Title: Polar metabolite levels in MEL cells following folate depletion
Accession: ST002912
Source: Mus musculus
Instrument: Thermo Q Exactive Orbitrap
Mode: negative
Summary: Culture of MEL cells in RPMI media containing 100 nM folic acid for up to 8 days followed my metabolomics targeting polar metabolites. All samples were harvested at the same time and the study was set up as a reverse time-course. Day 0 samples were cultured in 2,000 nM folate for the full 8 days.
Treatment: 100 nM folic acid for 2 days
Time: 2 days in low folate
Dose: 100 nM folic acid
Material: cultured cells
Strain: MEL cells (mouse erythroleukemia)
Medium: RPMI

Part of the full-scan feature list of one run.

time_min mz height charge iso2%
3.63 87.020 2.6e4 - -
3.65 227.068 5.3e5 1 -
3.65 150.056 1.3e5 - -
3.65 289.043 4.2e4 - -
3.65 145.984 3.3e4 - -
3.65 203.020 3.2e4 - -
3.67 342.168 4.2e4 - -
3.70 137.036 2.8e5 - -
3.70 147.067 1.2e5 - -
3.70 268.047 1.0e5 - -
3.70 117.929 7.0e4 - -
3.70 231.136 6.7e4 - -
3.70 169.018 4.1e4 - -
3.70 284.126 3.6e4 - -
3.70 213.012 3.4e4 - -
3.70 194.030 3.1e4 - -
3.70 261.150 2.7e4 - -
3.70 97.041 2.7e4 - -
3.72 115.077 2.8e5 - -
3.72 159.067 1.8e5 - -
3.72 191.083 1.1e5 - -
3.72 459.328 7.5e4 - -
3.72 227.141 7.5e4 - -
3.72 190.049 4.6e4 - -
3.72 215.013 4.0e4 - -
3.72 277.120 3.7e4 - -
3.72 155.108 3.2e4 - -
3.72 184.062 3.0e4 - -
3.72 239.093 2.6e4 - -
3.75 122.025 6.8e4 - -
3.75 133.015 6.5e4 - -
3.75 138.056 5.4e4 - -
3.75 129.024 3.4e4 - -
3.77 239.079 1.9e5 - -
3.77 320.897 6.4e4 - -
3.77 194.046 3.4e4 - -
3.77 255.124 2.7e4 - -
3.77 220.084 2.5e4 - -
3.80 125.900 4.8e4 - -
3.80 289.094 4.3e4 - -
3.80 144.067 3.7e4 - -
3.80 95.011 3.7e4 - -
3.82 166.051 1.4e5 - -
3.82 177.023 6.0e4 - -
3.82 125.047 3.2e4 - -
3.85 310.879 2.8e4 - -
3.87 133.992 1.7e5 - -
3.87 213.150 3.2e4 - -
3.87 215.093 3.1e4 - -
3.87 164.036 2.9e4 - -
3.89 151.052 3.6e4 - -
3.92 114.056 1.0e5 - -
3.92 244.906 5.8e4 - -
3.92 764.519 4.0e4 - -
3.92 128.045 2.6e4 - -
3.94 227.166 2.7e4 - -
3.97 118.051 6.1e4 - -
3.97 146.966 3.6e4 - -
3.97 129.039 3.2e4 - -
3.97 101.989 2.7e4 - -
3.99 116.929 4.5e5 - -
3.99 185.010 1.2e5 - -
3.99 168.051 6.1e4 - -
3.99 193.037 4.7e4 - -
3.99 196.041 4.1e4 - -
3.99 237.150 3.2e4 - -
3.99 160.970 3.2e4 - -
3.99 151.041 3.0e4 - -
4.02 204.067 2.0e5 1 -
4.02 252.088 1.2e5 - -
4.02 155.072 9.6e4 - -
4.02 228.932 7.6e4 - -
4.02 200.174 3.0e4 - -
4.02 132.049 2.8e4 - -
4.02 116.044 2.7e4 - -
4.02 885.555 2.7e4 - -
4.02 127.898 2.6e4 - -
4.04 259.964 6.1e4 - -
4.04 250.145 4.0e4 - -
4.04 172.098 3.4e4 - -
4.04 355.200 2.9e4 - -
4.04 830.597 2.5e4 - -
4.07 114.936 1.5e5 - -
4.07 272.126 8.5e4 - -
4.07 134.973 5.6e4 - -
4.07 316.027 4.2e4 - -
4.07 126.020 3.7e4 - -
4.07 175.062 3.6e4 - -
4.07 159.030 3.0e4 - -
4.07 158.046 3.0e4 - -
4.07 155.108 2.9e4 - -
4.07 267.146 2.8e4 - -
4.07 183.093 2.7e4 - -
4.09 115.040 4.8e5 - -
4.09 462.193 6.3e4 - -
4.09 125.900 5.4e4 - -
4.09 129.024 4.1e4 - -
4.09 173.119 3.1e4 - -
4.09 81.046 2.7e4 - -
4.09 259.921 2.6e4 - -
4.09 261.056 2.5e4 - -
4.11 249.063 9.0e4 - -
4.11 262.130 6.5e4 - -
4.11 303.201 3.4e4 - -
4.11 134.865 3.0e4 - -
4.11 360.889 2.9e4 - -
4.14 245.031 1.1e5 - -
4.14 162.024 8.6e4 - -
4.14 212.003 6.4e4 - -
4.14 196.026 5.4e4 - -
4.14 206.950 4.9e4 - -
4.14 257.240 4.5e4 - -
4.14 211.135 3.8e4 - -
4.14 220.147 3.7e4 - -
4.14 129.015 3.7e4 - -
4.14 148.953 2.7e4 - -
4.14 137.967 2.7e4 - -
4.16 213.016 1.4e5 - -
4.16 179.035 5.1e4 - -
4.16 125.900 4.9e4 - -
4.19 248.081 4.4e4 - -
4.19 225.089 4.1e4 - -
4.19 145.087 2.7e4 - -
4.21 75.009 4.7e5 - -
4.21 217.120 9.4e4 - -
4.21 298.914 9.0e4 - -
4.21 226.109 2.8e4 - -
4.21 363.574 2.6e4 - -
4.24 96.978 4.6e5 - -
4.24 198.955 1.6e5 - -
4.24 258.922 1.2e5 - -
4.24 187.109 8.4e4 - -
4.24 256.094 7.1e4 - -
4.24 314.137 6.7e4 - -
4.24 150.043 5.9e4 - -
4.24 276.932 5.7e4 - -
4.24 272.884 4.5e4 - -
4.24 202.092 4.4e4 - -
4.24 275.169 3.4e4 - -
4.24 339.328 3.3e4 - -
4.24 101.989 3.2e4 - -
4.24 314.888 3.0e4 - -
4.24 113.061 2.9e4 - -
4.26 232.925 4.3e5 - -
4.26 310.903 1.5e5 - -
4.26 103.040 1.3e5 - -
4.26 370.870 1.2e5 - -
4.26 173.958 1.1e5 - -
4.26 194.940 1.1e5 - -
4.26 174.955 6.7e4 - -
4.26 124.041 5.8e4 - -
4.26 233.925 5.7e4 - -
4.26 254.907 4.4e4 - -
4.26 302.137 4.3e4 - -
4.26 178.060 4.0e4 - -
4.26 223.135 3.1e4 - -
4.26 141.056 2.8e4 - -
4.26 297.918 2.8e4 - -
4.28 220.029 6.6e4 - -
4.28 105.936 6.3e4 - -
4.28 186.078 3.8e4 - -
4.28 764.527 3.7e4 - -
4.28 129.031 3.4e4 - -
4.28 260.929 2.9e4 - -
4.31 134.062 1.8e5 - -
4.31 196.011 5.2e4 - -
4.31 125.900 4.9e4 - -
4.31 153.067 3.8e4 - -
4.31 218.114 3.6e4 - -
4.31 95.012 3.0e4 - -
4.31 179.049 3.0e4 - -
4.33 155.047 7.7e4 - -
4.33 256.060 3.3e4 - -
4.33 244.100 3.1e4 - -
4.33 126.056 2.9e4 - -
4.33 141.007 2.8e4 - -
4.33 227.166 2.7e4 - -
4.36 201.089 4.4e5 - -
4.36 160.062 4.1e5 1 -
4.36 189.034 3.6e5 - -
4.36 194.906 2.5e5 - -
4.36 240.086 1.7e5 - -
4.36 258.146 5.3e4 - -
4.36 129.024 4.6e4 - -
4.36 235.171 4.4e4 - -
4.36 107.934 3.6e4 - -
4.36 299.150 3.1e4 - -
4.38 200.003 1.4e5 - -
4.38 153.020 4.8e4 - -
4.38 195.906 4.8e4 - -
4.38 234.151 2.9e4 - -
4.41 114.937 1.5e5 - -
4.41 262.068 3.4e4 - -
4.41 134.895 3.3e4 - -
4.41 192.104 2.9e4 - -
4.43 128.036 4.5e5 - -
4.43 250.037 3.7e4 - -
4.43 130.033 3.2e4 - -
4.43 104.007 2.8e4 - -
4.45 136.020 1.4e5 - -
4.45 220.937 8.0e4 - -
4.45 218.093 4.7e4 - -
4.45 86.025 4.0e4 - -
4.45 176.058 3.2e4 - -
4.45 323.151 3.0e4 - -
4.45 309.281 2.7e4 - -
4.48 215.068 3.5e4 - -
4.48 185.112 3.2e4 - -
4.48 155.108 3.1e4 - -
4.48 164.021 2.6e4 - -
4.50 103.999 2.7e5 - -
4.50 296.101 1.9e5 - -
4.50 281.100 1.3e5 - -
4.50 221.094 6.9e4 - -
4.50 306.030 4.5e4 - -
4.50 193.087 3.7e4 - -
4.50 261.026 2.6e4 - -
4.53 277.018 2.1e5 1 -
4.53 92.975 7.6e4 - -
4.53 177.041 7.6e4 - -
4.53 134.009 6.4e4 - -
4.53 146.083 5.9e4 - -
4.53 162.013 4.6e4 - -
4.53 284.126 3.4e4 - -
4.53 486.133 3.3e4 - -
4.53 140.072 3.3e4 - -
4.53 224.057 3.0e4 - -
4.55 134.048 2.2e5 - -
4.55 144.103 6.8e4 - -
4.55 223.135 3.4e4 - -
4.58 168.053 7.1e4 - -
4.58 341.197 4.0e4 - -
4.58 215.013 4.0e4 - -
4.58 94.956 3.7e4 - -
4.58 250.146 3.4e4 - -
4.58 191.108 3.4e4 - -
4.60 243.013 1.4e5 - -
4.60 164.058 9.4e4 - -
4.60 219.015 8.4e4 - -
4.60 279.086 7.6e4 - -
4.60 455.161 5.2e4 - -
4.60 358.065 3.6e4 - -
4.60 395.391 3.4e4 - -
4.60 255.124 2.9e4 - -
4.60 132.049 2.8e4 - -
4.60 176.029 2.7e4 - -
4.60 261.150 2.6e4 - -
4.62 96.978 4.7e5 - -
4.62 71.014 4.2e5 - -
4.62 185.013 6.5e4 - -
4.62 129.014 5.2e4 - -
4.62 125.900 4.4e4 - -
4.62 515.197 4.0e4 - -
4.62 99.045 3.6e4 - -
4.62 265.063 3.5e4 - -
4.62 268.237 2.9e4 - -
4.62 239.093 2.7e4 - -
4.65 322.078 8.2e4 - -
4.65 395.048 7.2e4 - -
4.65 301.141 4.9e4 - -
4.65 501.181 3.8e4 - -
4.65 440.142 3.7e4 - -
4.65 215.130 3.0e4 - -
4.67 232.925 3.0e5 - -
4.67 287.042 2.4e5 - -
4.67 210.987 1.5e5 - -
4.67 411.043 1.1e5 - -
4.67 288.930 9.8e4 - -
4.67 310.903 9.0e4 - -
4.67 152.981 8.2e4 - -
4.67 389.018 8.0e4 - -
4.67 370.870 7.5e4 - -
4.67 243.052 6.5e4 - -
4.67 186.041 4.1e4 - -
4.67 320.957 4.0e4 - -
4.67 218.095 3.6e4 - -
4.67 299.150 3.2e4 - -
4.67 94.972 3.0e4 - -
4.67 226.961 2.7e4 - -
4.70 154.948 1.1e5 - -
4.70 220.108 7.4e4 - -
4.70 477.054 5.2e4 - -
4.70 178.994 4.0e4 - -
4.70 325.005 3.1e4 - -
4.70 391.034 2.8e4 - -
4.72 182.992 1.1e5 - -
4.72 244.131 3.4e4 - -
4.72 316.951 3.2e4 - -
4.72 307.156 3.0e4 - -
4.72 168.955 2.8e4 - -
4.72 350.038 2.5e4 - -
4.75 392.121 5.9e4 - -
4.75 139.002 3.8e4 - -
4.75 94.985 3.5e4 - -
4.77 300.988 7.2e4 - -
4.77 213.125 5.5e4 - -
4.77 95.006 3.3e4 - -
4.77 197.082 3.0e4 - -
4.77 355.236 2.9e4 - -
4.77 266.953 2.8e4 - -
4.77 180.077 2.8e4 - -
4.79 149.046 2.3e5 - -
4.79 381.032 9.8e4 - -
4.79 145.087 3.0e4 - -
4.79 254.081 2.8e4 - -
4.79 219.102 2.6e4 - -
4.79 194.083 2.6e4 - -
4.82 110.976 2.6e5 - -
4.82 250.979 6.8e4 - -
4.82 216.088 6.5e4 - -
4.82 125.900 5.6e4 - -
4.82 460.332 3.9e4 - -
4.82 200.174 3.6e4 - -
4.82 241.145 3.6e4 - -
4.82 288.045 3.3e4 - -
4.82 250.037 3.3e4 - -
4.82 226.109 3.2e4 - -
4.84 147.046 1.4e5 - -
4.84 295.183 4.2e4 - -
4.84 381.375 4.1e4 - -
4.84 174.024 3.5e4 - -
4.84 174.057 3.0e4 - -
4.87 77.970 4.7e4 - -
4.87 204.065 4.0e4 - -
4.87 78.967 3.0e4 - -
4.87 231.099 2.9e4 - -
4.87 252.074 2.8e4 - -
4.89 156.076 1.3e5 - -
4.89 190.019 9.8e4 - -
4.89 344.148 9.2e4 - -
4.89 165.070 3.2e4 - -
4.89 201.077 3.2e4 - -
4.89 273.093 3.0e4 - -
4.89 137.967 3.0e4 - -
4.91 214.092 4.6e4 - -
4.91 167.070 4.5e4 - -
4.91 186.078 3.3e4 - -
4.91 192.104 3.1e4 - -
4.91 133.051 2.9e4 - -
4.91 237.150 2.7e4 - -
4.91 179.072 2.5e4 - -
4.94 173.102 6.9e4 - -
4.94 80.012 5.8e4 - -
4.94 129.014 5.5e4 - -
4.94 348.116 3.8e4 - -
4.94 486.133 3.0e4 - -
4.94 122.033 2.7e4 - -
4.94 213.150 2.7e4 - -
4.96 208.986 5.0e5 1 -
4.96 148.008 2.4e5 - -
4.96 187.073 7.8e4 - -
4.96 288.121 5.5e4 - -
4.96 176.104 4.8e4 - -
4.96 227.130 3.3e4 - -
4.96 341.197 3.3e4 - -
4.96 255.124 2.8e4 - -
4.96 259.921 2.6e4 - -
4.99 135.971 4.6e5 - -
4.99 116.935 8.1e4 - -
4.99 133.014 7.5e4 - -
4.99 245.078 5.3e4 - -
4.99 125.900 4.3e4 - -
4.99 148.062 3.8e4 - -
4.99 95.011 3.3e4 - -
4.99 134.895 2.6e4 - -
5.01 190.073 1.3e5 - -
5.01 385.094 3.5e4 - -
5.03 201.114 3.8e4 - -
5.06 295.997 4.1e4 - -
5.06 252.111 3.9e4 - -
5.06 151.041 2.7e4 - -
5.08 373.973 3.1e4 - -
5.11 188.021 7.2e4 - -
5.11 195.906 3.5e4 - -
5.11 220.147 3.4e4 - -
5.13 114.020 2.2e5 - -
5.13 139.976 4.8e4 - -
5.13 116.983 3.2e4 - -
5.16 122.968 5.0e5 - -
5.16 289.993 2.9e4 - -
5.16 156.952 2.9e4 - -
5.18 129.025 6.3e4 - -
5.18 95.006 2.8e4 - -
5.20 144.031 5.2e5 - -
5.20 181.051 3.3e5 1 -
5.20 191.108 3.7e4 - -
5.20 134.865 3.2e4 - -
5.20 212.166 2.7e4 - -
5.23 96.978 4.3e5 - -
5.23 275.169 3.2e4 - -
5.23 211.109 2.8e4 - -
5.23 272.966 2.8e4 - -
5.25 135.067 5.2e4 - -
5.25 258.968 5.0e4 - -
5.25 110.036 3.9e4 - -
5.25 129.031 3.0e4 - -
5.25 213.150 2.7e4 - -
5.28 226.084 2.4e5 1 -
5.28 82.954 2.3e5 - -
5.28 131.091 2.2e5 - -
